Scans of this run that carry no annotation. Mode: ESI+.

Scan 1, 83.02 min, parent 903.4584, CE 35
m=277.298 i=5
m=289.106 i=12
m=294.955 i=1
m=307.247 i=85
m=324.736 i=3
m=471.205 i=100
m=732.055 i=1

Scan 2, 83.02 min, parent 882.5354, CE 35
m=291.083 i=58
m=319.200 i=30
m=343.099 i=19
m=351.415 i=54
m=463.341 i=33
m=491.412 i=52
m=521.491 i=44
m=539.251 i=35
m=600.143 i=51
m=601.480 i=34
m=623.476 i=57
m=657.729 i=56
m=667.609 i=30
m=677.413 i=37
m=680.285 i=30
m=695.035 i=31
m=697.388 i=54
m=719.382 i=50
m=725.280 i=33
m=753.548 i=33
m=767.277 i=57
m=795.576 i=29
m=823.412 i=62
m=828.146 i=100
m=865.061 i=60
m=865.820 i=48

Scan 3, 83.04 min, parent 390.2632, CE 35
m=151.007 i=12
m=156.983 i=12
m=166.791 i=7
m=186.047 i=8
m=190.235 i=8
m=198.223 i=7
m=206.207 i=20
m=227.024 i=18
m=234.977 i=17
m=242.078 i=13
m=255.279 i=10
m=258.040 i=10
m=275.007 i=6
m=278.971 i=35
m=281.270 i=8
m=289.064 i=7
m=293.184 i=10
m=303.158 i=9
m=316.208 i=10
m=322.337 i=46
m=329.169 i=7
m=333.270 i=22
m=335.367 i=10
m=349.064 i=8
m=361.663 i=18
m=373.252 i=100
m=374.309 i=12
m=382.465 i=7

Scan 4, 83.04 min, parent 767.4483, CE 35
m=301.085 i=16
m=307.212 i=24
m=391.294 i=14
m=420.952 i=13
m=427.456 i=15
m=481.278 i=34
m=509.205 i=35
m=537.432 i=15
m=543.345 i=20
m=553.600 i=12
m=567.554 i=20
m=583.489 i=15
m=585.192 i=16
m=595.510 i=15
m=605.130 i=12
m=610.955 i=12
m=627.260 i=19
m=629.154 i=19
m=633.231 i=50
m=641.294 i=24
m=692.881 i=21
m=707.668 i=44
m=709.466 i=20
m=712.732 i=17
m=713.421 i=25
m=737.264 i=17
m=749.368 i=100
m=756.592 i=17

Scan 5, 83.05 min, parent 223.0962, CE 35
m=133.099 i=2
m=135.045 i=3
m=137.070 i=1
m=150.025 i=1
m=158.977 i=2
m=161.020 i=2
m=162.050 i=2
m=163.054 i=4
m=165.003 i=29
m=177.142 i=2
m=181.085 i=2
m=182.059 i=10
m=191.090 i=8
m=193.032 i=65
m=195.038 i=100
m=205.024 i=2
m=207.119 i=2
m=208.111 i=21

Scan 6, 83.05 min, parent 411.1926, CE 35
m=174.178 i=6
m=174.993 i=10
m=186.916 i=7
m=193.962 i=4
m=199.149 i=4
m=228.809 i=4
m=244.177 i=6
m=255.278 i=5
m=257.083 i=13
m=258.117 i=12
m=259.194 i=3
m=262.900 i=8
m=264.961 i=4
m=317.179 i=7
m=323.228 i=11
m=333.190 i=5
m=338.997 i=4
m=351.374 i=5
m=353.006 i=21
m=367.203 i=5
m=368.314 i=5
m=370.302 i=7
m=374.223 i=8
m=379.374 i=3
m=383.376 i=10
m=392.474 i=45
m=393.356 i=100
m=407.094 i=9

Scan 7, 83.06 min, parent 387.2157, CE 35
m=118.968 i=16
m=134.920 i=41
m=137.173 i=5
m=161.057 i=6
m=213.099 i=5
m=223.269 i=10
m=241.155 i=5
m=255.277 i=10
m=267.228 i=5
m=270.763 i=5
m=283.181 i=9
m=286.971 i=15
m=295.130 i=12
m=298.233 i=4
m=303.311 i=5
m=312.730 i=5
m=331.201 i=5
m=340.424 i=100
m=343.081 i=6
m=354.369 i=7
m=356.154 i=12
m=358.738 i=13
m=367.273 i=12
m=368.448 i=55
m=369.396 i=16
m=371.122 i=8
m=373.195 i=6
m=385.060 i=6

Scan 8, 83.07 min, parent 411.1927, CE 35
m=174.937 i=7
m=175.936 i=6
m=185.110 i=4
m=199.016 i=4
m=216.753 i=5
m=246.088 i=4
m=257.232 i=3
m=259.050 i=4
m=263.274 i=3
m=265.121 i=4
m=269.309 i=3
m=279.048 i=4
m=285.130 i=4
m=293.317 i=3
m=307.018 i=3
m=323.312 i=16
m=327.651 i=4
m=349.329 i=5
m=351.302 i=10
m=352.050 i=4
m=353.121 i=5
m=365.223 i=13
m=379.268 i=9
m=381.194 i=3
m=392.231 i=40
m=393.298 i=100
m=396.174 i=5
m=407.197 i=5

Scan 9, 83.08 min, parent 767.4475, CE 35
m=245.264 i=25
m=331.119 i=22
m=333.336 i=50
m=348.990 i=29
m=395.383 i=100
m=398.011 i=23
m=399.154 i=31
m=427.441 i=55
m=443.236 i=32
m=461.457 i=26
m=478.088 i=24
m=500.992 i=28
m=505.431 i=34
m=537.648 i=32
m=551.064 i=33
m=581.769 i=67
m=603.798 i=21
m=629.540 i=28
m=646.821 i=41
m=676.143 i=55
m=677.367 i=22
m=679.320 i=23
m=705.558 i=45
m=706.744 i=36
m=707.570 i=24
m=721.219 i=52
m=723.353 i=49
m=749.436 i=69

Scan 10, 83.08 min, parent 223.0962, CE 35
m=133.058 i=2
m=135.067 i=3
m=137.056 i=2
m=159.064 i=1
m=161.053 i=3
m=161.975 i=2
m=163.166 i=4
m=165.073 i=27
m=167.167 i=1
m=169.041 i=1
m=177.135 i=2
m=182.016 i=22
m=191.014 i=8
m=193.022 i=100
m=195.008 i=98
m=204.947 i=3
m=207.021 i=2
m=208.048 i=21

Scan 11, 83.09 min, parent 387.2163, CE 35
m=126.964 i=19
m=135.019 i=55
m=149.187 i=33
m=151.151 i=51
m=162.996 i=25
m=195.130 i=16
m=210.999 i=15
m=221.182 i=35
m=237.135 i=18
m=255.318 i=15
m=271.224 i=15
m=289.125 i=25
m=295.255 i=19
m=299.061 i=37
m=311.133 i=18
m=314.311 i=81
m=315.248 i=20
m=324.081 i=16
m=324.771 i=17
m=329.283 i=19
m=331.074 i=24
m=341.420 i=16
m=350.168 i=21
m=357.925 i=52
m=359.252 i=38
m=366.865 i=33
m=369.390 i=100
m=371.283 i=54

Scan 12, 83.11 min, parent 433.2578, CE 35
m=133.051 i=1
m=135.041 i=2
m=136.980 i=2
m=147.041 i=7
m=149.105 i=1
m=151.097 i=3
m=155.032 i=2
m=159.067 i=1
m=165.092 i=3
m=169.103 i=2
m=187.005 i=1
m=195.203 i=1
m=215.093 i=23
m=233.127 i=25
m=251.134 i=100
m=268.975 i=33
m=415.047 i=20

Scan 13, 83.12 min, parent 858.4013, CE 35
m=253.211 i=3
m=255.026 i=2
m=300.978 i=3
m=303.193 i=5
m=304.300 i=8
m=305.217 i=25
m=321.197 i=5
m=322.092 i=25
m=323.139 i=72
m=324.196 i=4
m=340.056 i=2
m=358.251 i=2
m=390.181 i=2
m=408.267 i=16
m=411.131 i=2
m=426.156 i=90
m=485.433 i=3
m=486.198 i=45
m=487.137 i=100
m=488.068 i=9
m=571.826 i=2
m=590.062 i=7
m=640.141 i=2
m=673.623 i=2
m=676.344 i=4
m=694.270 i=19
m=774.098 i=2
m=840.227 i=11

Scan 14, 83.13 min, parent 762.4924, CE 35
m=237.042 i=50
m=267.330 i=22
m=291.251 i=100
m=314.268 i=33
m=379.377 i=51
m=385.071 i=30
m=398.046 i=29
m=407.247 i=24
m=425.397 i=40
m=454.487 i=33
m=455.185 i=30
m=462.401 i=46
m=499.064 i=42
m=501.446 i=32
m=521.199 i=52
m=537.395 i=22
m=575.672 i=31
m=582.786 i=53
m=600.327 i=21
m=606.523 i=50
m=667.418 i=36
m=670.705 i=23
m=671.868 i=75
m=713.087 i=56
m=726.375 i=61
m=728.221 i=28
m=743.508 i=49
m=744.757 i=82

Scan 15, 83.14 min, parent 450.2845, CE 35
m=193.038 i=1
m=251.113 i=5
m=269.236 i=5
m=415.029 i=2
m=432.817 i=100

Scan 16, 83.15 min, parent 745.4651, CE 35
m=251.173 i=12
m=287.127 i=5
m=290.315 i=5
m=341.032 i=7
m=409.463 i=5
m=429.171 i=8
m=449.432 i=5
m=470.991 i=6
m=473.215 i=10
m=501.544 i=6
m=519.201 i=6
m=521.434 i=7
m=547.368 i=9
m=558.880 i=7
m=573.597 i=5
m=579.205 i=11
m=591.747 i=5
m=661.534 i=5
m=663.551 i=13
m=689.880 i=21
m=699.537 i=16
m=701.759 i=7
m=703.994 i=100
m=710.123 i=7
m=720.916 i=5
m=722.049 i=7
m=727.525 i=12
m=728.402 i=13

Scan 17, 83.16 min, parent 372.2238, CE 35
m=149.169 i=9
m=151.004 i=8
m=189.063 i=6
m=191.121 i=16
m=203.065 i=37
m=204.146 i=8
m=206.231 i=7
m=206.927 i=4
m=208.171 i=6
m=218.087 i=7
m=221.025 i=4
m=229.201 i=8
m=231.011 i=7
m=242.206 i=5
m=242.980 i=7
m=255.767 i=4
m=258.176 i=9
m=267.218 i=8
m=270.275 i=5
m=271.170 i=18
m=274.731 i=6
m=289.145 i=8
m=293.213 i=4
m=298.320 i=6
m=341.110 i=6
m=354.218 i=100
m=355.332 i=6
m=357.330 i=5

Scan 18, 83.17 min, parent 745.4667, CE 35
m=264.915 i=6
m=325.073 i=7
m=341.077 i=17
m=395.388 i=7
m=414.842 i=8
m=427.252 i=10
m=439.165 i=8
m=443.225 i=6
m=446.323 i=6
m=457.220 i=6
m=458.925 i=6
m=499.072 i=6
m=559.652 i=6
m=563.324 i=8
m=566.172 i=6
m=573.610 i=14
m=577.544 i=6
m=607.040 i=12
m=632.221 i=8
m=633.368 i=8
m=647.384 i=6
m=653.286 i=9
m=681.505 i=20
m=685.568 i=22
m=703.854 i=100
m=717.315 i=9
m=721.842 i=18
m=727.419 i=43

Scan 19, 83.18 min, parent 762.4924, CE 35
m=319.957 i=9
m=371.456 i=13
m=393.909 i=6
m=402.261 i=6
m=425.740 i=12
m=442.108 i=14
m=454.248 i=12
m=464.683 i=5
m=475.473 i=7
m=486.512 i=5
m=495.201 i=10
m=498.561 i=8
m=542.564 i=5
m=545.269 i=9
m=572.334 i=5
m=580.215 i=6
m=581.446 i=18
m=599.467 i=13
m=610.343 i=27
m=630.251 i=9
m=651.030 i=12
m=670.448 i=17
m=672.621 i=10
m=680.169 i=7
m=680.861 i=20
m=705.115 i=17
m=709.404 i=6
m=744.157 i=100

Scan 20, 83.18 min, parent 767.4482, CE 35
m=297.691 i=36
m=351.295 i=43
m=395.324 i=41
m=396.464 i=34
m=424.003 i=28
m=470.469 i=28
m=485.331 i=21
m=487.903 i=31
m=520.290 i=27
m=521.401 i=23
m=538.224 i=23
m=539.559 i=26
m=541.250 i=26
m=542.705 i=29
m=589.757 i=32
m=608.531 i=50
m=620.650 i=29
m=629.388 i=44
m=630.150 i=28
m=632.675 i=55
m=670.774 i=61
m=679.375 i=21
m=687.581 i=22
m=705.118 i=39
m=706.422 i=36
m=732.623 i=23
m=738.379 i=24
m=750.449 i=100

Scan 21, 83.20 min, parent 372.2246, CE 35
m=133.025 i=6
m=189.017 i=23
m=190.131 i=13
m=191.142 i=18
m=203.111 i=45
m=203.978 i=18
m=206.199 i=12
m=209.997 i=7
m=224.105 i=6
m=226.911 i=15
m=241.958 i=7
m=247.902 i=9
m=256.129 i=8
m=271.093 i=14
m=283.314 i=28
m=288.270 i=10
m=296.889 i=10
m=298.240 i=20
m=310.367 i=8
m=312.323 i=7
m=321.215 i=10
m=330.077 i=7
m=337.344 i=15
m=339.323 i=18
m=344.333 i=27
m=354.330 i=100
m=356.207 i=8
m=362.880 i=13

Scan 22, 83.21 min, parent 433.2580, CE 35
m=135.115 i=3
m=146.893 i=4
m=148.122 i=10
m=149.001 i=4
m=152.878 i=4
m=182.894 i=3
m=195.029 i=3
m=215.159 i=8
m=225.010 i=12
m=233.265 i=7
m=234.098 i=19
m=251.177 i=41
m=252.272 i=76
m=255.157 i=4
m=266.999 i=3
m=269.977 i=42
m=271.052 i=6
m=272.157 i=8
m=280.240 i=9
m=318.371 i=6
m=322.248 i=4
m=351.163 i=100
m=357.901 i=3
m=362.101 i=4
m=373.191 i=4
m=389.342 i=3
m=416.171 i=36
m=417.334 i=6

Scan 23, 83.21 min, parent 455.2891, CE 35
m=283.326 i=1
m=291.291 i=100
m=292.176 i=1
m=309.304 i=2
m=313.286 i=54
m=393.198 i=4
m=437.186 i=69

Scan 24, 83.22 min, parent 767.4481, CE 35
m=234.925 i=14
m=270.742 i=12
m=295.220 i=12
m=314.819 i=14
m=373.357 i=17
m=403.428 i=14
m=410.329 i=11
m=422.182 i=13
m=546.559 i=11
m=562.395 i=11
m=582.662 i=15
m=594.352 i=14
m=596.443 i=60
m=617.363 i=14
m=621.541 i=16
m=622.438 i=13
m=670.624 i=19
m=685.036 i=30
m=688.369 i=13
m=705.189 i=24
m=706.359 i=32
m=708.432 i=28
m=720.764 i=16
m=724.380 i=13
m=725.234 i=13
m=732.269 i=27
m=741.002 i=13
m=750.465 i=100

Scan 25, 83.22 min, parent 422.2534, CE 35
m=146.082 i=13
m=174.201 i=17
m=209.173 i=9
m=216.257 i=9
m=234.139 i=15
m=266.087 i=11
m=269.308 i=8
m=270.116 i=14
m=282.265 i=12
m=284.147 i=9
m=285.834 i=16
m=293.172 i=10
m=303.227 i=23
m=314.062 i=49
m=319.079 i=8
m=322.273 i=9
m=326.109 i=16
m=335.113 i=9
m=337.261 i=10
m=339.360 i=19
m=340.099 i=23
m=345.030 i=29
m=352.327 i=12
m=354.129 i=15
m=375.821 i=17
m=386.297 i=20
m=404.126 i=100
m=416.132 i=8

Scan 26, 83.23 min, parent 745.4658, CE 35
m=255.011 i=29
m=287.114 i=54
m=288.037 i=55
m=317.126 i=27
m=350.766 i=43
m=367.097 i=21
m=396.816 i=28
m=413.064 i=64
m=454.236 i=36
m=495.537 i=34
m=521.270 i=37
m=531.280 i=22
m=556.268 i=28
m=558.144 i=42
m=567.450 i=58
m=570.513 i=28
m=591.451 i=22
m=616.368 i=43
m=648.507 i=23
m=657.640 i=52
m=675.311 i=34
m=686.416 i=70
m=700.197 i=100
m=710.703 i=63
m=714.716 i=28
m=727.703 i=85
m=728.638 i=49
m=729.383 i=28

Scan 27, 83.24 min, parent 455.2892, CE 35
m=291.166 i=61
m=292.142 i=1
m=313.310 i=82
m=393.100 i=6
m=437.079 i=100

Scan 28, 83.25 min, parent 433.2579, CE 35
m=137.133 i=5
m=150.005 i=3
m=151.933 i=4
m=215.128 i=13
m=216.168 i=18
m=228.239 i=3
m=233.065 i=5
m=234.198 i=17
m=251.249 i=43
m=252.202 i=45
m=264.116 i=3
m=265.980 i=8
m=269.274 i=10
m=270.187 i=5
m=271.129 i=11
m=272.065 i=4
m=296.094 i=3
m=310.151 i=4
m=351.148 i=100
m=371.023 i=3
m=389.275 i=3
m=390.268 i=4
m=391.283 i=6
m=398.485 i=4
m=403.477 i=6
m=415.679 i=13
m=416.337 i=66
m=417.355 i=4

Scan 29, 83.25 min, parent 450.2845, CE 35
m=139.051 i=4
m=191.030 i=4
m=221.117 i=4
m=245.177 i=3
m=249.745 i=10
m=253.305 i=4
m=289.157 i=5
m=294.694 i=4
m=309.216 i=2
m=337.028 i=6
m=343.957 i=3
m=347.253 i=4
m=349.327 i=10
m=351.340 i=2
m=353.233 i=13
m=365.064 i=4
m=367.435 i=5
m=377.334 i=8
m=379.283 i=3
m=381.021 i=5
m=391.354 i=18
m=393.165 i=14
m=395.329 i=6
m=407.362 i=6
m=409.209 i=3
m=415.424 i=10
m=433.518 i=100
m=434.298 i=17

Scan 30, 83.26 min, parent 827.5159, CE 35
m=273.297 i=17
m=278.690 i=2
m=291.283 i=43
m=433.100 i=4
m=438.229 i=3
m=441.415 i=3
m=442.987 i=3
m=453.220 i=3
m=455.247 i=100
m=467.415 i=8
m=471.080 i=3
m=472.194 i=2
m=481.216 i=5
m=491.381 i=3
m=505.081 i=2
m=547.644 i=3
m=623.531 i=2
m=627.439 i=2
m=629.509 i=5
m=639.692 i=3
m=647.596 i=7
m=665.530 i=10
m=723.145 i=3
m=736.558 i=3
m=769.240 i=6
m=771.479 i=4
m=795.549 i=3
m=809.379 i=3

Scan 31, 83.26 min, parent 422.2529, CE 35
m=152.121 i=3
m=186.841 i=3
m=198.784 i=4
m=202.882 i=7
m=207.790 i=9
m=225.203 i=8
m=230.071 i=6
m=258.049 i=4
m=277.784 i=10
m=283.092 i=6
m=284.309 i=6
m=285.974 i=6
m=287.346 i=20
m=288.309 i=6
m=298.176 i=4
m=314.089 i=27
m=320.181 i=3
m=335.951 i=4
m=338.117 i=20
m=339.900 i=7
m=347.720 i=13
m=364.390 i=10
m=371.673 i=5
m=376.346 i=4
m=380.258 i=12
m=393.176 i=4
m=394.128 i=15
m=404.150 i=100

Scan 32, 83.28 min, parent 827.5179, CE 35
m=273.249 i=17
m=275.268 i=3
m=291.272 i=49
m=294.795 i=2
m=297.138 i=4
m=322.989 i=3
m=378.087 i=2
m=429.261 i=3
m=455.183 i=100
m=473.426 i=2
m=529.306 i=2
m=542.266 i=8
m=546.594 i=2
m=567.274 i=5
m=610.837 i=3
m=622.880 i=5
m=632.340 i=2
m=641.757 i=11
m=647.866 i=3
m=665.746 i=9
m=667.421 i=4
m=697.114 i=3
m=739.182 i=2
m=781.288 i=2
m=782.730 i=2
m=783.803 i=4
m=791.634 i=4
m=809.506 i=11

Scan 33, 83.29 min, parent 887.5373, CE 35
m=289.320 i=100
m=292.880 i=23
m=313.357 i=75
m=317.235 i=31
m=362.971 i=28
m=395.252 i=20
m=423.418 i=50
m=429.127 i=29
m=432.951 i=42
m=454.453 i=30
m=490.182 i=24
m=497.582 i=30
m=511.409 i=31
m=515.404 i=89
m=516.109 i=35
m=541.376 i=39
m=580.965 i=48
m=625.311 i=23
m=640.279 i=48
m=660.209 i=22
m=716.270 i=46
m=725.518 i=99
m=753.328 i=55
m=804.488 i=42
m=813.624 i=22
m=841.373 i=22
m=843.478 i=35
m=869.335 i=49

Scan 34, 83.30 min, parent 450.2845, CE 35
m=222.228 i=13
m=270.078 i=20
m=282.245 i=11
m=303.241 i=6
m=317.366 i=7
m=319.087 i=6
m=339.407 i=11
m=347.283 i=11
m=351.259 i=20
m=363.165 i=27
m=367.048 i=8
m=369.285 i=27
m=376.873 i=10
m=388.448 i=8
m=391.372 i=43
m=393.297 i=31
m=395.128 i=5
m=405.253 i=11
m=407.255 i=12
m=415.255 i=24
m=415.892 i=13
m=418.294 i=5
m=419.201 i=12
m=423.460 i=10
m=433.441 i=100
m=434.430 i=10
m=437.318 i=11
m=442.283 i=14

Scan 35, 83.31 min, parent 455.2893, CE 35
m=291.165 i=13
m=292.175 i=17
m=314.321 i=78
m=315.348 i=1
m=394.105 i=6
m=438.071 i=100

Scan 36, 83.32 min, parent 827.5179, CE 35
m=273.179 i=7
m=291.332 i=55
m=328.279 i=4
m=448.827 i=7
m=455.225 i=33
m=456.253 i=100
m=468.377 i=5
m=470.404 i=5
m=494.474 i=13
m=508.214 i=6
m=591.388 i=10
m=618.369 i=8
m=627.682 i=5
m=648.496 i=3
m=661.549 i=3
m=665.206 i=4
m=666.347 i=13
m=682.515 i=5
m=710.337 i=4
m=756.631 i=6
m=766.012 i=4
m=768.201 i=9
m=770.481 i=4
m=795.462 i=16
m=810.483 i=9
m=811.347 i=3

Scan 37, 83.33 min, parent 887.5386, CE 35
m=313.268 i=13
m=386.112 i=12
m=395.237 i=8
m=407.239 i=19
m=411.301 i=11
m=429.096 i=28
m=433.423 i=31
m=455.234 i=100
m=470.234 i=16
m=496.277 i=14
m=498.978 i=21
m=515.434 i=16
m=548.488 i=9
m=580.077 i=7
m=587.674 i=8
m=591.076 i=20
m=597.313 i=28
m=652.503 i=18
m=700.150 i=32
m=725.830 i=28
m=727.253 i=16
m=753.326 i=24
m=785.756 i=18
m=799.509 i=36
m=805.349 i=29
m=813.175 i=16
m=841.960 i=15
m=869.409 i=10

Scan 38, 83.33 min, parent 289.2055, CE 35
m=144.958 i=100
m=163.027 i=54
m=271.164 i=36

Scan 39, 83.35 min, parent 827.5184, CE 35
m=274.274 i=28
m=291.788 i=34
m=308.975 i=50
m=314.987 i=18
m=393.408 i=31
m=423.931 i=50
m=455.056 i=68
m=456.414 i=100
m=481.488 i=26
m=512.110 i=42
m=518.149 i=18
m=521.366 i=29
m=538.279 i=17
m=578.460 i=11
m=598.428 i=12
m=603.419 i=34
m=633.164 i=26
m=666.792 i=20
m=676.983 i=25
m=687.904 i=12
m=716.332 i=16
m=738.445 i=16
m=747.369 i=73
m=767.770 i=16
m=784.423 i=24
m=796.431 i=26
m=798.504 i=12
m=810.479 i=80

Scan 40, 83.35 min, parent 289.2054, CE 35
m=145.065 i=100
m=163.012 i=48
m=271.235 i=40

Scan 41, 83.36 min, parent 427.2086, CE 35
m=202.175 i=1
m=209.163 i=1
m=259.164 i=2
m=261.273 i=1
m=301.231 i=1
m=315.303 i=2
m=324.109 i=1
m=325.262 i=2
m=327.253 i=3
m=339.246 i=2
m=341.170 i=2
m=343.037 i=2
m=344.769 i=2
m=352.064 i=1
m=355.267 i=6
m=369.167 i=3
m=381.212 i=12
m=391.453 i=2
m=394.191 i=5
m=399.330 i=10
m=409.266 i=100
m=412.300 i=2

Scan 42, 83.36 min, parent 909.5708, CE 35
m=313.357 i=14
m=363.273 i=1
m=409.419 i=2
m=425.289 i=1
m=433.043 i=2
m=437.095 i=12
m=455.115 i=100
m=467.153 i=3
m=494.404 i=4
m=516.520 i=1
m=535.350 i=1
m=563.198 i=2
m=620.479 i=1
m=623.584 i=4
m=635.434 i=2
m=647.513 i=1
m=661.762 i=2
m=681.465 i=2
m=747.519 i=3
m=761.748 i=2
m=789.541 i=1
m=815.452 i=3
m=848.814 i=1
m=849.556 i=2
m=890.486 i=2
m=891.454 i=7

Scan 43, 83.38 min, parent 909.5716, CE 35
m=313.359 i=18
m=417.054 i=2
m=437.141 i=15
m=455.151 i=100
m=457.278 i=6
m=477.151 i=1
m=503.291 i=1
m=523.078 i=1
m=555.193 i=1
m=611.251 i=3
m=612.898 i=2
m=681.591 i=2
m=697.301 i=3
m=731.253 i=1
m=747.384 i=4
m=763.586 i=1
m=847.275 i=2
m=852.980 i=1
m=891.443 i=3

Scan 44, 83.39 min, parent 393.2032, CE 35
m=149.951 i=8
m=154.983 i=40
m=187.130 i=3
m=191.069 i=3
m=203.183 i=7
m=205.249 i=4
m=226.212 i=9
m=231.086 i=5
m=239.144 i=8
m=245.030 i=7
m=248.760 i=3
m=250.989 i=5
m=257.134 i=8
m=267.165 i=5
m=289.772 i=3
m=295.315 i=4
m=309.249 i=3
m=314.664 i=7
m=318.247 i=9
m=333.285 i=3
m=334.947 i=10
m=337.029 i=4
m=347.315 i=8
m=355.293 i=3
m=365.277 i=11
m=375.310 i=30
m=378.250 i=100
m=383.675 i=5

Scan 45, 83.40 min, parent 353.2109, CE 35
m=149.161 i=7
m=151.040 i=6
m=161.121 i=9
m=163.058 i=10
m=174.944 i=8
m=183.072 i=6
m=191.100 i=8
m=196.914 i=5
m=201.127 i=10
m=203.202 i=67
m=215.126 i=16
m=217.142 i=6
m=225.179 i=8
m=228.967 i=6
m=245.248 i=7
m=253.130 i=14
m=255.140 i=90
m=256.810 i=11
m=269.164 i=22
m=271.225 i=27
m=273.283 i=5
m=279.024 i=9
m=283.183 i=6
m=295.345 i=7
m=297.220 i=32
m=311.341 i=7
m=325.205 i=10
m=335.273 i=100

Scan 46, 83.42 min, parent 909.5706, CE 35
m=329.981 i=17
m=437.152 i=4
m=438.135 i=32
m=454.429 i=7
m=455.125 i=79
m=456.258 i=100
m=524.261 i=4
m=535.356 i=7
m=631.506 i=6
m=634.316 i=12
m=683.528 i=10
m=693.478 i=5
m=710.627 i=4
m=723.280 i=5
m=748.479 i=20
m=758.532 i=12
m=878.213 i=7
m=892.518 i=8
m=893.848 i=14

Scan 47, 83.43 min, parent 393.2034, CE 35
m=154.996 i=80
m=190.130 i=8
m=203.202 i=4
m=207.007 i=5
m=208.146 i=6
m=226.115 i=6
m=231.105 i=3
m=233.140 i=3
m=239.019 i=12
m=243.224 i=6
m=245.160 i=8
m=253.160 i=5
m=257.052 i=11
m=262.765 i=11
m=305.298 i=4
m=308.942 i=5
m=314.887 i=10
m=317.663 i=75
m=323.103 i=7
m=323.838 i=81
m=333.161 i=3
m=346.010 i=3
m=375.117 i=44
m=376.156 i=7
m=377.116 i=3
m=378.164 i=100
m=383.825 i=5
m=391.205 i=3

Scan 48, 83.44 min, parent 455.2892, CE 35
m=251.267 i=1
m=269.252 i=2
m=283.722 i=1
m=315.305 i=46
m=317.357 i=2
m=325.216 i=1
m=327.086 i=2
m=355.286 i=1
m=369.199 i=5
m=393.318 i=4
m=395.133 i=4
m=411.235 i=37
m=412.114 i=2
m=425.323 i=1
m=437.264 i=5
m=439.159 i=100

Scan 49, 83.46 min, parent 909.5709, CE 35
m=268.034 i=7
m=313.237 i=38
m=314.238 i=37
m=436.123 i=3
m=437.066 i=46
m=438.050 i=10
m=454.223 i=12
m=455.284 i=100
m=456.178 i=94
m=520.520 i=7
m=623.383 i=11
m=748.519 i=4
m=768.372 i=5
m=778.460 i=6
m=846.862 i=8
m=847.894 i=7
m=852.627 i=9
m=867.792 i=4
m=892.407 i=17
m=893.360 i=7

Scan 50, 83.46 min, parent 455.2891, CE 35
m=196.952 i=1
m=205.077 i=1
m=266.971 i=2
m=292.194 i=2
m=303.336 i=1
m=313.320 i=14
m=315.369 i=46
m=325.179 i=3
m=327.353 i=2
m=341.385 i=2
m=359.156 i=1
m=393.195 i=2
m=395.139 i=3
m=396.668 i=1
m=399.151 i=1
m=411.193 i=31
m=426.654 i=1
m=437.118 i=6
m=439.185 i=100
m=440.362 i=1

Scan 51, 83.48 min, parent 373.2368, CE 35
m=113.065 i=3
m=149.156 i=7
m=151.078 i=9
m=167.093 i=3
m=175.192 i=6
m=188.820 i=3
m=190.984 i=19
m=199.242 i=4
m=203.211 i=3
m=218.816 i=3
m=229.081 i=4
m=231.218 i=5
m=235.165 i=13
m=255.116 i=19
m=257.199 i=8
m=259.290 i=13
m=271.268 i=6
m=273.115 i=40
m=281.231 i=4
m=283.232 i=6
m=284.124 i=4
m=293.316 i=4
m=299.224 i=9
m=315.320 i=3
m=317.170 i=15
m=337.330 i=24
m=355.293 i=100
m=357.055 i=3

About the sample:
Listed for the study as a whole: Petroselinum crispum, blank sample
MS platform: LTQ-FT (Thermo Fisher Scientific)
Sample: cultivar: Paramount; organism: Petroselinum crispum; treatment: greenhouse grown, 15N labeled; tissue: shoot
Dataset: LC-MS analysis of parsley
